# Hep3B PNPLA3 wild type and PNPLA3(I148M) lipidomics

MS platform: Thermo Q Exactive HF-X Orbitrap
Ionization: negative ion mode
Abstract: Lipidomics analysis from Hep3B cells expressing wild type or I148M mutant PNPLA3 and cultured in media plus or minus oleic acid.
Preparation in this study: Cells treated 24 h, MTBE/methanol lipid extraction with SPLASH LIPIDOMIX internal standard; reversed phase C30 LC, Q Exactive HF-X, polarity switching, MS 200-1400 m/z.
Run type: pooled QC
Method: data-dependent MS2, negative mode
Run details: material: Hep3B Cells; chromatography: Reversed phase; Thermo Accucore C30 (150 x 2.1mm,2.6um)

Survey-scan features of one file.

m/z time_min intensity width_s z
331.000 19.99 1.5e4 6 -
623.599 19.99 1.4e4 6 -
214.603 20.00 2.4e4 4 -
285.065 20.00 1.8e4 7 -
1483.044 20.00 2.1e4 4 1
954.850 20.00 1.9e4 4 1
923.735 20.00 1.7e4 3 -
573.492 20.00 1.5e4 26 -
239.059 20.01 5.9e4 162 -
850.787 20.01 1.7e4 3 1
302.833 20.01 1.7e4 7 -
334.997 20.04 1.4e4 8 -
214.598 20.06 1.5e4 4 -
238.932 20.06 1.4e4 7 -
813.598 20.06 2.3e4 5 1
204.940 20.06 1.6e4 12 -
527.467 20.07 4.1e4 26 -
329.033 20.07 2.6e4 50 -
384.935 20.07 1.2e5 54 -
520.910 20.07 6.8e4 9 1
212.910 20.08 3.0e4 6 -
735.582 20.08 1.6e4 6 -
228.905 20.08 1.5e4 6 -
797.603 20.09 1.4e4 5 -
452.923 20.09 2.2e4 9 -
214.601 20.10 2.2e4 5 -
611.562 20.11 1.9e4 6 1
655.625 20.14 1.7e4 7 -
942.850 20.14 3.2e4 4 1
553.502 20.14 2.5e4 7 -
580.575 20.14 2.2e4 5 -
607.603 20.15 4.9e4 10 -
223.028 20.15 4.3e4 67 -
916.834 20.15 1.6e4 6 -
657.586 20.16 1.9e4 5 -
1012.874 20.16 1.7e4 8 -
610.563 20.16 1.5e4 9 -
527.448 20.16 1.4e4 7 -
255.233 20.16 1.4e4 5 -
593.588 20.17 6.2e4 20 1
953.772 20.17 4.1e4 4 -
209.154 20.17 1.5e4 4 -
925.751 20.18 9.4e4 4 1
977.781 20.18 9.3e4 4 1
509.494 20.18 6.4e4 8 -
525.470 20.18 2.8e4 8 1
705.713 20.18 2.2e4 7 -
1425.977 20.18 1.9e4 5 -
1004.800 20.18 1.4e4 3 -
709.646 20.18 3.4e4 12 -
302.829 20.18 2.7e4 2 -
899.735 20.19 2.6e4 3 1
804.576 20.19 2.8e4 18 1
608.607 20.19 2.6e4 9 -
1011.871 20.19 2.2e4 8 -
679.661 20.19 1.7e4 6 -
511.473 20.19 1.5e4 11 -
233.999 20.20 1.4e4 5 -
1028.869 20.20 4.4e4 7 -
455.410 20.20 2.2e4 14 -
228.949 20.20 1.4e4 17 -
214.604 20.21 2.4e4 6 -
510.497 20.21 2.5e4 7 -
856.763 20.21 1.8e4 3 -
214.600 20.22 2.1e4 3 -
904.760 20.23 1.6e4 5 -
849.719 20.25 4.7e4 5 -
850.722 20.26 3.1e4 4 -
214.603 20.27 1.8e4 1 -
214.606 20.29 1.9e4 2 -
1003.797 20.30 1.6e4 4 -
978.785 20.30 2.6e4 4 -
552.544 20.32 1.7e4 5 -
425.400 20.32 4.5e4 36 -
977.781 20.32 3.5e4 4 -
951.766 20.33 2.3e4 3 1
482.466 20.33 2.6e4 7 -
583.510 20.34 1.4e4 11 -
1432.024 20.35 3.3e4 7 -
610.563 20.35 1.6e4 4 -
214.607 20.36 2.1e4 4 -
348.954 20.36 2.0e4 10 -
1459.042 20.37 2.2e4 10 -
250.964 20.37 1.8e4 6 -
299.919 20.38 2.7e4 19 -
1433.028 20.38 2.1e4 13 -
214.603 20.38 2.1e4 3 -
957.869 20.38 1.9e4 3 -
368.961 20.39 2.3e4 8 -
953.781 20.39 3.7e4 4 1
956.864 20.40 2.6e4 4 -
930.850 20.40 1.9e4 4 1
248.972 20.41 2.3e4 1 -
685.617 20.41 1.7e4 3 -
520.910 20.42 5.7e4 7 -
229.007 20.42 3.0e4 21 -
214.601 20.43 2.0e4 3 -
310.931 20.43 1.9e4 20 -
378.918 20.43 1.8e4 6 -
302.832 20.45 1.4e4 7 -
916.770 20.46 2.6e4 5 -
214.606 20.46 2.1e4 6 -
915.766 20.48 4.5e4 3 -
1003.797 20.48 2.0e4 4 1
264.934 20.48 3.1e4 23 -
302.827 20.48 1.7e4 3 -
889.750 20.49 5.3e4 3 1
679.661 20.49 1.6e4 9 1
980.801 20.49 3.6e4 4 1
977.781 20.50 2.6e4 5 -
483.442 20.50 2.0e4 15 -
527.448 20.50 1.6e4 6 -
979.796 20.50 5.4e4 4 -
953.781 20.51 2.7e4 4 -
221.999 20.51 1.4e4 7 -
978.785 20.52 1.6e4 4 -
291.007 20.52 1.5e4 10 -
280.967 20.53 2.1e4 23 -
583.533 20.54 2.2e4 2 -
452.922 20.54 1.9e4 17 -
214.611 20.54 1.4e4 5 -
499.435 20.55 3.1e4 20 -
329.033 20.55 2.4e4 20 -
298.957 20.55 1.7e4 22 -
302.832 20.55 1.6e4 5 -
309.079 20.57 1.4e4 15 -
214.603 20.58 2.2e4 4 -
622.622 20.58 2.7e4 24 -
1005.813 20.58 1.2e5 3 1
411.384 20.58 2.7e4 7 -
496.482 20.58 1.8e4 17 -
486.997 20.58 1.4e4 6 -
384.935 20.60 1.0e5 18 -
956.865 20.60 3.0e4 6 1
609.559 20.60 3.7e4 24 -
979.797 20.61 7.3e4 5 -
930.849 20.61 2.7e4 6 1
650.654 20.61 2.5e4 5 -
629.554 20.61 1.4e4 18 1
601.523 20.61 1.7e4 8 -
277.144 20.61 1.5e4 9 -
555.500 20.62 2.7e4 20 -
583.511 20.62 1.7e4 7 -
481.332 20.62 1.6e4 25 -
527.467 20.62 3.8e4 20 1
639.595 20.62 1.4e4 4 -
591.609 20.62 1.4e4 4 -
220.877 20.63 1.5e4 15 -
713.650 20.63 1.5e4 7 -
541.465 20.63 1.4e4 5 -
611.563 20.63 2.0e4 7 -
582.533 20.63 1.5e4 7 -
573.492 20.63 1.4e4 16 1
980.801 20.64 4.7e4 5 1
214.607 20.64 2.1e4 8 -
705.713 20.64 2.0e4 16 1
678.685 20.64 1.5e4 24 -
651.630 20.64 1.5e4 5 -
523.509 20.64 4.3e4 14 1
713.619 20.64 3.3e4 11 -
1011.871 20.64 2.4e4 6 -
214.610 20.64 2.2e4 5 -
636.638 20.64 2.1e4 7 -
1029.872 20.64 1.8e4 8 -
375.052 20.64 3.0e4 98 -
691.697 20.64 2.2e4 8 1
513.452 20.64 1.6e4 15 -
958.880 20.65 7.8e4 3 1
649.650 20.65 4.2e4 25 -
701.584 20.65 3.6e4 16 1
932.864 20.65 3.3e4 4 1
710.650 20.65 1.9e4 8 -
711.687 20.65 1.7e4 2 -
555.480 20.65 1.6e4 3 -
719.728 20.65 1.6e4 6 1
481.462 20.65 7.0e4 26 -
621.619 20.65 6.1e4 24 -
453.431 20.65 5.8e4 26 1
439.415 20.65 5.7e4 16 1
495.478 20.65 5.1e4 26 -
635.635 20.65 4.2e4 25 -
663.666 20.65 3.4e4 17 1
581.529 20.65 3.3e4 24 -
397.368 20.65 3.0e4 35 1
743.595 20.65 2.5e4 4 1
313.078 20.65 2.4e4 28 -
497.439 20.65 1.9e4 15 1
559.440 20.65 1.8e4 4 -
683.655 20.65 1.6e4 3 -
733.744 20.65 1.5e4 6 -
426.403 20.65 1.5e4 5 -
953.781 20.66 7.2e4 5 1
467.447 20.66 6.2e4 39 1
1027.866 20.66 6.2e4 25 -
677.681 20.66 3.1e4 24 -
637.593 20.66 2.0e4 5 -
538.528 20.66 1.9e4 7 -
302.830 20.66 1.9e4 2 -
727.599 20.66 1.5e4 8 -
919.753 20.69 2.7e4 5 -
1065.994 20.69 1.8e4 25 -
1814.563 20.70 7.7e4 3 -
1816.570 20.70 6.1e4 4 1
1815.567 20.71 8.9e4 3 -
920.756 20.71 2.1e4 4 -
975.787 20.71 1.7e4 4 -
932.792 20.71 6.1e4 4 -
234.158 20.71 1.5e4 7 -
1788.547 20.72 5.5e4 4 1
1265.980 20.72 2.2e4 14 -
921.755 20.72 1.8e4 5 -
207.931 20.73 1.5e4 5 -
214.606 20.73 2.2e4 4 -
1762.531 20.74 3.4e4 3 1
1736.513 20.75 1.7e4 3 -
1737.520 20.76 2.2e4 3 -
893.737 20.76 1.7e4 5 -
1738.520 20.77 1.6e4 3 -
894.741 20.77 1.4e4 5 -
851.734 20.80 4.4e4 3 1
955.797 20.81 3.8e4 6 1
636.638 20.81 2.1e4 36 -
621.619 20.83 4.0e4 14 1
958.881 20.83 1.5e4 4 -
248.972 20.84 2.2e4 9 -
219.983 20.84 1.8e4 38 -
605.624 20.86 1.5e4 9 -
280.967 20.87 2.2e4 4 -
214.607 20.89 2.4e4 11 -
639.595 20.89 1.6e4 5 -
679.661 20.89 1.5e4 13 -
214.602 20.90 1.6e4 2 -
591.609 20.91 1.4e4 17 -
1007.829 20.92 4.6e4 4 1
955.797 20.92 1.9e4 5 -
661.687 20.92 1.4e4 9 -
943.797 20.92 2.2e4 4 1
981.812 20.93 2.5e4 4 1
635.635 20.93 3.7e4 37 -
932.865 20.93 2.0e4 4 -
1095.904 20.93 1.5e4 6 1
248.972 20.94 2.4e4 5 -
608.607 20.94 1.4e4 11 -
707.692 20.94 1.4e4 15 -
933.869 20.95 1.7e4 4 -
633.655 20.95 1.5e4 7 -
917.782 20.96 2.9e4 4 1
229.007 20.97 2.9e4 20 -
259.001 20.97 1.9e4 19 -
946.880 20.97 1.7e4 5 1
277.144 20.98 1.4e4 9 -
513.452 20.99 1.6e4 18 -
500.439 21.00 1.4e4 12 -
239.129 21.01 2.8e4 65 -
528.470 21.01 2.1e4 11 -
520.910 21.03 9.6e4 9 -
214.609 21.04 2.2e4 3 -
299.919 21.05 3.4e4 17 -
573.492 21.05 1.8e4 12 -
667.626 21.05 1.4e4 5 -
958.881 21.05 2.8e4 4 1
368.961 21.05 2.8e4 12 -
294.950 21.05 2.0e4 5 -
504.936 21.05 1.9e4 7 -
274.976 21.05 1.4e4 9 -
334.997 21.05 1.4e4 9 -
583.533 21.06 3.0e4 8 -
556.502 21.06 1.6e4 14 -
212.910 21.06 2.8e4 7 -
813.598 21.06 2.7e4 4 1
348.954 21.06 2.7e4 18 -
378.918 21.06 1.7e4 9 -
735.581 21.07 1.8e4 3 -
797.603 21.07 1.5e4 3 1
452.922 21.07 2.9e4 8 -
298.957 21.07 1.9e4 11 -
555.500 21.07 4.0e4 11 -
310.931 21.07 2.2e4 9 -
228.905 21.07 2.1e4 5 -
238.932 21.07 1.9e4 6 -
227.981 21.07 1.9e4 8 -
541.484 21.07 1.5e4 8 -
527.467 21.08 5.3e4 16 -
499.435 21.08 4.6e4 7 -
329.033 21.08 2.8e4 18 -
611.562 21.08 2.4e4 3 -
214.606 21.08 2.3e4 3 -
236.930 21.08 2.2e4 7 -
481.332 21.08 1.8e4 16 -
214.603 21.08 2.1e4 2 -
639.593 21.09 1.8e4 6 -
981.813 21.11 1.6e4 3 -
1095.905 21.12 1.5e4 4 1
619.640 21.12 1.5e4 20 -
1870.624 21.13 4.0e4 3 1
214.611 21.13 2.6e4 3 -
932.865 21.14 5.5e4 3 1
1846.615 21.15 2.9e4 2 -
947.784 21.15 1.5e4 4 1
1844.609 21.15 3.0e4 2 -
934.877 21.16 2.1e4 5 1
341.004 21.16 1.8e4 6 -
214.608 21.16 2.4e4 2 -
1845.613 21.17 2.9e4 4 -
302.831 21.17 1.7e4 6 -
934.807 21.17 1.4e4 5 -
960.896 21.18 3.7e4 4 1
1818.591 21.18 2.2e4 3 1
234.158 21.19 1.4e4 10 -
214.612 21.20 2.1e4 2 -
1792.574 21.20 1.8e4 3 -
1793.581 21.21 2.3e4 3 1
1766.560 21.23 2.1e4 2 1
343.995 21.23 1.6e4 20 -
554.505 21.24 1.5e4 14 -
983.829 21.25 1.7e4 9 -
712.691 21.25 1.4e4 9 -
615.502 21.25 1.5e4 10 -
830.591 21.26 1.4e4 13 -
639.573 21.27 1.5e4 6 -
879.766 21.27 6.3e4 4 1
264.934 21.27 2.8e4 19 -
583.511 21.28 2.0e4 13 -
426.403 21.28 2.0e4 12 -
248.972 21.29 2.5e4 44 -
1011.870 21.30 3.0e4 8 -
611.542 21.30 1.6e4 6 -
649.650 21.30 5.7e4 19 -
531.408 21.31 1.9e4 18 -
486.997 21.31 1.6e4 14 -
1035.860 21.31 1.4e4 4 1
789.807 21.32 1.5e4 6 -
539.505 21.32 1.4e4 16 -
720.732 21.32 1.6e4 11 -
735.723 21.32 1.4e4 7 -
587.471 21.33 2.1e4 15 -
711.688 21.33 1.9e4 9 -
767.750 21.33 1.5e4 5 -
791.786 21.33 1.4e4 3 -
599.562 21.33 1.6e4 6 -
302.830 21.33 1.8e4 13 -
650.654 21.34 2.7e4 17 -
739.718 21.34 2.0e4 5 1
744.598 21.34 1.6e4 17 -
608.607 21.34 1.6e4 8 -
538.528 21.34 2.5e4 11 -
566.560 21.34 2.1e4 5 -
241.996 21.34 1.9e4 5 -
946.881 21.34 1.7e4 3 1
457.389 21.34 1.6e4 2 -
605.624 21.34 1.6e4 8 -
679.661 21.34 1.5e4 15 -
707.692 21.34 1.5e4 20 -
683.656 21.34 1.5e4 4 -
693.654 21.34 1.4e4 10 -
310.931 21.34 2.1e4 8 -
591.608 21.34 1.7e4 5 -
378.918 21.34 1.5e4 16 -
220.877 21.35 2.2e4 7 -
960.897 21.35 2.1e4 3 1
334.997 21.35 1.7e4 17 -
294.950 21.36 2.6e4 15 -
219.878 21.36 2.1e4 8 -
452.922 21.37 2.8e4 13 -
306.919 21.38 1.5e4 15 -
500.439 21.39 1.8e4 16 -
293.176 21.40 3.7e4 265 -
229.007 21.40 2.8e4 29 -
527.467 21.41 6.6e4 24 -
214.611 21.42 2.3e4 6 -
520.910 21.42 1.1e5 11 -
583.532 21.42 3.4e4 13 1
385.939 21.42 2.0e4 5 -
227.981 21.43 1.5e4 12 -
814.601 21.43 1.8e4 7 -
639.593 21.43 1.8e4 6 -
239.092 21.43 1.4e4 2 -
611.564 21.43 2.6e4 10 -
298.957 21.43 2.2e4 22 -
556.502 21.43 2.2e4 10 -
667.625 21.44 1.5e4 12 -
348.954 21.45 3.3e4 15 -
402.984 21.45 1.4e4 14 -
368.961 21.46 3.9e4 11 -
735.581 21.46 2.1e4 6 -
798.606 21.46 1.4e4 9 -
504.936 21.47 2.0e4 10 -
555.500 21.47 4.6e4 16 -
813.598 21.47 3.4e4 9 -
236.930 21.47 3.0e4 15 -
230.931 21.47 1.5e4 7 -
541.484 21.47 1.7e4 8 -
238.932 21.48 1.8e4 12 -
499.435 21.48 5.1e4 14 -
797.603 21.48 2.5e4 8 -
485.420 21.48 1.8e4 13 -
528.470 21.49 2.5e4 25 -
202.939 21.49 2.2e4 6 -
513.451 21.49 2.1e4 10 -
216.879 21.49 1.6e4 18 -
